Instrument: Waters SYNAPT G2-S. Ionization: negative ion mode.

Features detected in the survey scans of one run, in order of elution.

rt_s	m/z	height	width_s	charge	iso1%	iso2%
229	448.157	3.7e2	5	-	-	-
230	242.139	4.2e3	7	1	14	-
230	873.199	4.0e3	6	1	48	-
230	807.343	2.9e3	5	-	-	-
230	380.174	2.8e3	11	1	23	9
230	204.004	2.1e3	23	1	21	-
230	243.123	1.1e3	6	-	-	-
230	889.163	9.9e2	4	-	-	-
230	660.264	9.4e2	5	-	-	-
230	121.029	9.1e2	12	-	-	-
230	888.159	8.3e2	4	-	-	-
230	119.049	5.3e2	7	-	-	-
230	417.941	4.9e2	4	-	-	-
230	919.199	4.8e2	13	-	-	-
230	417.893	4.0e2	9	-	-	-
230	418.069	3.8e2	6	-	-	-
230	658.154	3.7e2	6	-	-	-
230	863.202	3.7e2	6	-	-	-
230	215.092	3.3e2	5	-	-	-
230	236.056	2.5e2	10	-	-	-
231	851.239	4.2e3	5	-	-	-
231	485.106	2.9e3	8	1	25	-
231	501.071	1.1e3	8	-	-	-
231	455.075	9.2e2	8	-	-	-
231	303.217	7.5e2	4	-	-	-
231	819.305	6.3e2	6	-	-	-
231	450.180	5.8e2	6	-	-	-
233	186.113	3.7e3	4	-	-	-
233	447.128	3.2e3	5	-	-	-
233	387.202	2.9e3	8	-	-	-
233	245.138	2.7e3	8	1	14	-
233	123.044	2.7e3	25	-	-	-
233	801.296	2.4e3	4	-	-	-
233	455.094	1.5e3	4	-	-	-
233	218.048	1.1e3	9	-	-	-
233	694.245	6.1e2	5	-	-	-
233	346.131	5.9e2	14	-	-	-
233	264.124	3.9e2	6	-	-	-
233	803.304	2.6e2	7	-	-	-
234	256.154	4.9e3	6	1	16	-
234	401.181	4.7e3	7	1	25	-
234	193.034	3.3e3	5	-	-	-
234	287.149	1.2e3	7	-	-	-
234	268.118	7.8e2	3	-	-	-
234	287.186	4.9e2	10	-	-	-
234	241.142	4.3e2	6	-	-	-
234	359.132	3.9e2	10	-	-	-
234	131.033	3.2e2	10	-	-	-
235	399.164	2.0e3	4	-	-	-
235	322.126	1.3e3	4	1	19	-
235	191.073	1.2e3	4	-	-	-
235	325.092	5.8e2	4	-	-	-
235	197.081	5.3e2	4	-	-	-
235	289.164	4.1e2	5	-	-	-
235	183.101	2.7e2	9	-	-	-
236	347.133	1.8e3	4	-	-	-
236	403.195	1.3e3	9	-	-	-
236	473.198	3.8e2	6	-	-	-
236	227.126	3.3e2	12	-	-	-
237	251.128	2.5e3	4	-	-	-
237	199.097	1.4e3	4	-	-	-
237	348.147	1.4e3	12	1	28	-
237	411.078	1.4e3	4	-	-	-
237	387.129	5.0e2	5	-	-	-
237	273.132	3.8e2	6	-	-	-
237	319.115	3.0e2	5	-	-	-
237	261.111	2.9e2	3	-	-	-
237	272.053	2.5e2	11	-	-	-
238	282.133	2.8e3	5	1	20	-
238	591.171	2.4e3	5	1	38	-
238	418.208	2.4e3	4	-	-	-
238	347.170	1.9e3	5	1	18	-
238	349.186	1.3e3	5	-	-	-
238	547.144	1.0e3	4	-	-	-
238	247.154	9.0e2	5	-	-	-
238	503.117	9.0e2	5	-	-	-
238	174.955	7.4e2	8	-	-	-
238	361.149	5.9e2	7	-	-	-
238	491.083	5.0e2	6	-	-	-
238	329.068	3.9e2	5	-	-	-
238	130.965	3.2e2	7	-	-	-
238	295.154	3.0e2	8	-	-	-
238	203.082	2.9e2	16	-	-	-
239	505.098	1.9e3	5	1	25	-
239	446.203	7.1e2	4	-	-	-
239	431.097	3.5e2	7	-	-	-
239	339.052	2.8e2	9	-	-	-
240	256.154	2.7e3	6	-	-	-
240	593.183	1.4e3	5	1	19	-
240	316.121	7.7e2	4	-	-	-
240	359.170	5.8e2	8	-	-	-
240	409.222	5.8e2	3	-	-	-
240	173.081	5.7e2	5	-	-	-
240	285.170	4.1e2	15	-	-	-
240	343.139	4.0e2	4	-	-	-
241	465.196	4.3e3	5	-	-	-
241	167.070	3.2e3	5	-	-	-
241	276.087	2.5e3	5	-	-	-
241	361.185	1.3e3	5	-	-	-
241	240.123	7.2e2	7	-	-	-
241	475.085	7.1e2	9	-	-	-
241	215.128	6.9e2	6	-	-	-
241	310.165	6.1e2	5	-	-	-
241	255.159	5.6e2	10	-	-	-
241	266.139	4.9e2	7	-	-	-
241	536.176	3.4e2	6	-	-	-
241	207.099	3.3e2	7	-	-	-
241	475.160	3.0e2	11	-	-	-
241	124.048	2.8e2	24	-	-	-
241	526.231	2.6e2	10	-	-	-
242	373.150	2.5e3	5	1	13	-
242	225.052	2.4e3	7	-	-	-
242	435.131	1.7e3	6	1	29	-
242	419.165	1.5e3	6	1	22	22
242	271.049	1.2e3	7	-	-	-
242	287.185	1.1e3	6	1	18	-
242	123.081	1.0e3	7	-	-	-
242	577.154	9.4e2	5	-	-	-
242	234.076	9.2e2	6	-	-	-
242	383.133	8.2e2	9	-	-	-
242	306.138	5.5e2	6	-	-	-
242	429.120	5.2e2	6	-	-	-
242	317.197	4.8e2	11	-	-	-
242	395.132	4.7e2	5	-	-	-
242	457.123	4.4e2	5	-	-	-
242	203.092	4.0e2	6	-	-	-
242	265.003	3.9e2	6	-	-	-
242	428.135	3.2e2	7	-	-	-
242	277.067	3.1e2	8	-	-	-
242	333.157	2.5e2	10	-	-	-
244	169.086	3.8e3	7	-	-	-
244	269.045	3.1e3	5	1	19	-
244	218.085	2.0e3	5	-	-	-
244	413.149	1.9e3	6	1	30	-
244	461.108	1.3e3	8	-	-	-
244	410.127	1.2e3	5	1	29	-
244	143.107	1.2e3	5	-	-	-
244	319.139	1.1e3	6	-	-	-
244	447.210	9.7e2	5	-	-	-
244	397.186	5.4e2	6	-	-	-
244	441.148	5.1e2	5	-	-	-
244	461.072	5.0e2	10	-	-	-
244	264.123	3.0e2	21	-	-	-
244	257.139	2.5e2	22	-	-	-
245	185.118	3.8e3	11	1	13	-
245	321.155	3.4e3	6	1	15	5
245	242.139	3.2e3	5	1	17	-
245	425.182	1.0e3	6	-	-	-
245	551.270	9.3e2	4	-	-	-
245	417.213	9.1e2	10	-	-	-
245	123.117	8.1e2	4	-	-	-
245	280.166	5.0e2	5	-	-	-
245	259.154	5.0e2	6	-	-	-
245	463.177	4.5e2	5	-	-	-
245	471.186	4.3e2	4	-	-	-
245	431.198	3.8e2	6	1	29	-
245	165.091	3.6e2	6	-	-	-
245	527.041	3.5e2	20	-	-	-
245	345.120	3.4e2	12	-	-	-
245	107.050	3.3e2	10	-	-	-
245	543.044	3.0e2	25	-	-	-
245	415.162	2.7e2	12	-	-	-
245	160.041	2.7e2	17	-	-	-
246	311.113	4.1e3	5	1	18	-
246	401.181	2.5e3	4	1	14	-
246	347.133	1.8e3	4	-	-	-
246	507.147	1.6e3	4	-	-	-
246	409.111	4.2e2	7	-	-	-
246	280.118	3.4e2	8	-	-	-
246	309.135	2.7e2	5	-	-	-
246	322.013	2.7e2	9	-	-	-
246	284.149	2.7e2	15	-	-	-
247	399.166	9.8e2	9	-	-	-
247	429.213	7.8e2	5	-	-	-
247	415.196	7.2e2	5	-	-	-
247	411.078	6.2e2	5	-	-	-
247	332.079	5.5e2	4	-	-	-
247	241.108	5.0e2	10	-	-	-
247	295.129	3.8e2	14	-	-	-
247	527.051	3.5e2	10	-	-	-
247	323.058	3.4e2	39	-	-	-
247	230.085	3.2e2	5	-	-	-
248	418.207	2.6e3	4	-	-	-
248	184.097	1.8e3	4	-	-	-
248	228.123	9.7e2	10	-	-	-
248	271.154	8.1e2	10	-	-	-
248	281.138	4.1e2	10	-	-	-
248	383.173	4.1e2	16	-	-	-
249	389.145	3.0e3	7	-	-	-
249	196.097	1.9e3	5	-	-	-
249	297.098	1.2e3	5	-	-	-
249	383.169	1.2e3	5	1	25	-
249	186.113	1.0e3	4	-	-	-
249	375.165	9.2e2	6	1	19	-
249	267.123	7.3e2	6	-	-	-
249	193.034	6.5e2	7	-	-	-
249	433.244	5.5e2	4	-	-	-
249	294.136	4.9e2	19	-	-	-
249	316.121	4.5e2	4	-	-	-
249	491.084	4.1e2	6	-	-	-
249	144.102	4.1e2	4	-	-	-
249	169.123	4.0e2	9	-	-	-
249	391.146	2.8e2	12	-	-	-
249	404.177	2.6e2	6	-	-	-
250	266.102	2.4e3	4	1	22	-
250	305.124	1.8e3	4	1	21	-
250	239.128	1.8e3	4	-	-	-
250	113.024	9.7e2	13	-	-	-
250	281.102	8.0e2	5	-	-	-
250	307.130	7.3e2	6	-	-	-
250	211.060	6.1e2	10	-	-	-
250	519.151	3.1e2	7	-	-	-
250	450.179	2.7e2	6	-	-	-
250	299.054	2.6e2	9	-	-	-
251	219.138	2.3e3	4	-	-	-
251	139.076	1.8e3	4	-	-	-
251	405.212	1.6e3	4	1	23	-
251	248.005	1.3e3	20	-	-	-
251	201.127	1.1e3	4	-	-	-
251	345.155	1.0e3	7	-	-	-
251	138.068	6.0e2	4	-	-	-
251	240.124	5.3e2	7	-	-	-
251	130.066	5.1e2	7	-	-	-
251	242.043	4.6e2	4	-	-	-
251	223.060	4.6e2	5	-	-	-
251	435.222	4.1e2	7	-	-	-
251	475.088	4.0e2	9	-	-	-
251	463.123	3.5e2	10	-	-	-
251	411.166	3.3e2	10	-	-	-
251	285.133	3.2e2	10	-	-	-
251	524.178	2.6e2	15	-	-	-
252	321.010	1.6e3	50	-	-	-
252	199.097	1.2e3	7	-	-	-
252	289.128	1.0e3	8	-	-	-
252	201.112	8.8e2	6	-	-	-
252	511.121	7.7e2	5	-	-	-
252	174.056	4.3e2	5	-	-	-
252	477.104	4.0e2	12	-	-	-
252	314.033	2.7e2	6	-	-	-
252	323.007	2.6e2	17	-	-	-
253	173.081	2.2e3	5	-	-	-
253	377.181	1.9e3	5	-	-	-
253	251.128	1.6e3	6	-	-	-
253	129.092	1.0e3	5	-	-	-
253	282.095	7.8e2	7	-	-	-
253	517.092	4.9e2	10	-	-	-
253	259.027	4.9e2	10	-	-	-
253	249.076	4.1e2	7	-	-	-
253	449.201	2.9e2	9	-	-	-
253	162.022	2.7e2	11	-	-	-
253	253.143	2.7e2	18	-	-	-
255	371.170	1.4e3	5	1	26	-
255	273.007	1.3e3	23	1	17	-
255	243.123	7.9e2	6	-	-	-
255	405.174	6.9e2	7	-	-	-
255	429.175	5.2e2	16	-	-	-
255	342.180	4.5e2	5	-	-	-
255	236.089	2.9e2	7	-	-	-
256	389.144	4.9e3	5	1	22	-
256	184.097	1.4e3	8	-	-	-
256	411.126	1.1e3	5	-	-	-
256	278.102	1.0e3	5	-	-	-
256	262.069	9.7e2	5	-	-	-
256	391.195	7.7e2	5	-	-	-
256	213.112	4.8e2	17	-	-	-
256	399.129	4.6e2	7	-	-	-
256	397.149	3.9e2	9	-	-	-
256	336.108	3.7e2	5	-	-	-
256	347.206	2.6e2	12	-	-	-
257	359.170	1.3e3	7	1	15	-
257	252.032	8.9e2	21	1	29	-
257	347.170	7.0e2	7	-	-	-
257	254.103	6.8e2	4	-	-	-
257	346.133	5.4e2	12	-	-	-
257	311.056	5.2e2	4	-	-	-
257	547.015	5.1e2	18	-	-	-
257	315.181	3.8e2	16	-	-	-
257	239.088	3.3e2	4	-	-	-
257	301.163	2.5e2	18	-	-	-
258	453.173	4.5e3	5	1	21	8
258	515.086	4.5e3	23	1	28	10
258	171.102	3.5e3	4	1	9	-
258	361.150	3.5e3	5	1	23	-
258	626.224	1.2e3	4	1	49	-
258	515.143	1.0e3	5	-	-	-
258	218.048	9.7e2	12	-	-	-
258	373.149	8.7e2	5	-	-	-
258	485.110	7.8e2	4	-	-	-
258	625.138	7.3e2	14	1	33	-
258	654.256	5.8e2	4	-	-	-
258	545.199	4.9e2	5	-	-	-
258	172.076	4.8e2	26	-	-	-
258	469.146	4.7e2	4	-	-	-
258	367.175	4.6e2	6	-	-	-
258	193.050	4.4e2	17	-	-	-
258	127.112	3.5e2	6	-	-	-
259	254.139	2.3e3	8	1	16	-
259	137.024	2.2e3	9	1	9	-
259	604.243	1.5e3	5	1	50	-
259	153.091	9.7e2	6	-	-	-
259	345.154	7.5e2	10	-	-	-
259	215.128	6.2e2	4	-	-	-
259	363.161	4.9e2	9	-	-	-
259	259.108	4.8e2	4	-	-	-
259	351.093	4.0e2	8	-	-	-
259	443.142	3.7e2	5	-	-	-
259	311.148	3.7e2	15	-	-	-
259	461.072	3.6e2	6	-	-	-
259	295.155	3.0e2	5	-	-	-
259	322.130	2.9e2	16	-	-	-
259	491.200	2.8e2	8	-	-	-
260	433.113	1.6e3	5	1	27	-
260	387.164	1.2e3	5	-	-	-
260	219.064	7.1e2	4	-	-	-
260	188.986	5.8e2	50	-	-	-
260	227.128	4.5e2	6	-	-	-
260	695.171	2.7e2	13	-	-	-
261	269.067	2.0e3	22	-	-	-
261	277.128	1.9e3	5	-	-	-
261	243.080	1.6e3	6	-	-	-
261	347.132	1.4e3	5	-	-	-
261	413.105	7.3e2	4	-	-	-
261	209.092	6.8e2	4	-	-	-
261	157.123	4.9e2	8	-	-	-
261	441.176	4.8e2	8	-	-	-
261	277.164	3.8e2	7	-	-	-
261	169.085	3.3e2	6	-	-	-
261	259.154	2.9e2	7	-	-	-
261	299.149	2.5e2	19	-	-	-
262	284.149	1.9e3	4	-	-	-
262	199.096	1.8e3	4	1	9	-
262	292.116	1.7e3	4	1	15	-
262	385.149	1.4e3	7	1	25	-
262	193.034	8.1e2	7	-	-	-
262	221.079	6.0e2	4	-	-	-
262	407.190	5.8e2	3	-	-	-
262	273.073	4.7e2	6	-	-	-
262	280.119	4.0e2	9	-	-	-
262	289.110	3.3e2	9	-	-	-
262	195.102	2.8e2	7	-	-	-
262	283.156	2.7e2	27	-	-	-
263	244.154	1.6e3	3	-	-	-
263	485.168	1.3e3	5	1	28	-
263	155.107	1.1e3	6	-	-	-
263	489.066	9.7e2	6	1	25	21
263	327.107	5.8e2	6	-	-	-
263	626.138	3.1e2	12	-	-	-
264	321.155	3.6e3	6	1	13	-
264	245.139	9.4e2	7	-	-	-
264	223.060	5.8e2	7	-	-	-
264	186.112	4.8e2	5	-	-	-
264	292.082	3.7e2	5	-	-	-
264	315.086	3.5e2	5	-	-	-
264	246.991	3.2e2	25	-	-	-
264	270.068	3.1e2	12	-	-	-
264	395.173	3.1e2	12	-	-	-
264	325.040	2.6e2	12	-	-	-
266	306.137	1.1e3	6	-	-	-
266	373.186	9.2e2	6	1	21	-
266	223.097	8.7e2	5	-	-	-
266	265.143	8.0e2	7	-	-	-
266	409.208	4.8e2	7	-	-	-
266	256.118	4.3e2	5	-	-	-
266	130.966	3.9e2	11	-	-	-
266	263.128	3.8e2	6	-	-	-
266	367.137	3.2e2	5	-	-	-
266	381.156	2.8e2	6	-	-	-
267	435.223	4.6e3	5	1	19	-
267	254.103	1.9e3	5	1	12	-
267	529.136	8.3e2	6	-	-	-
267	174.955	7.3e2	9	-	-	-
267	363.167	6.2e2	9	-	-	-
267	271.116	6.0e2	7	-	-	-
267	261.112	5.6e2	7	-	-	-
267	513.068	2.7e2	38	-	-	-
268	185.117	2.2e3	6	-	-	-
268	230.139	2.0e3	4	1	14	-
268	283.119	1.2e3	4	-	-	-
268	194.045	1.1e3	5	-	-	-
268	461.204	6.4e2	4	-	-	-
268	150.055	5.0e2	5	-	-	-
268	425.143	4.8e2	10	-	-	-
268	415.194	4.3e2	10	-	-	-
268	225.113	4.2e2	5	-	-	-
268	206.028	3.3e2	5	-	-	-
268	289.166	2.5e2	13	-	-	-
269	241.143	1.4e3	5	-	-	-
269	237.124	1.1e3	5	-	-	-
269	373.149	8.0e2	10	-	-	-
269	301.147	7.8e2	5	-	-	-
269	381.131	7.5e2	4	-	-	-
269	425.147	5.7e2	7	-	-	-
269	299.184	5.3e2	6	-	-	-
269	418.208	5.2e2	5	-	-	-
269	429.176	4.8e2	8	-	-	-
269	401.180	4.7e2	10	-	-	-
269	337.126	3.7e2	8	-	-	-
269	289.002	3.3e2	37	-	-	-
269	106.066	3.0e2	5	-	-	-
269	383.128	3.0e2	6	-	-	-
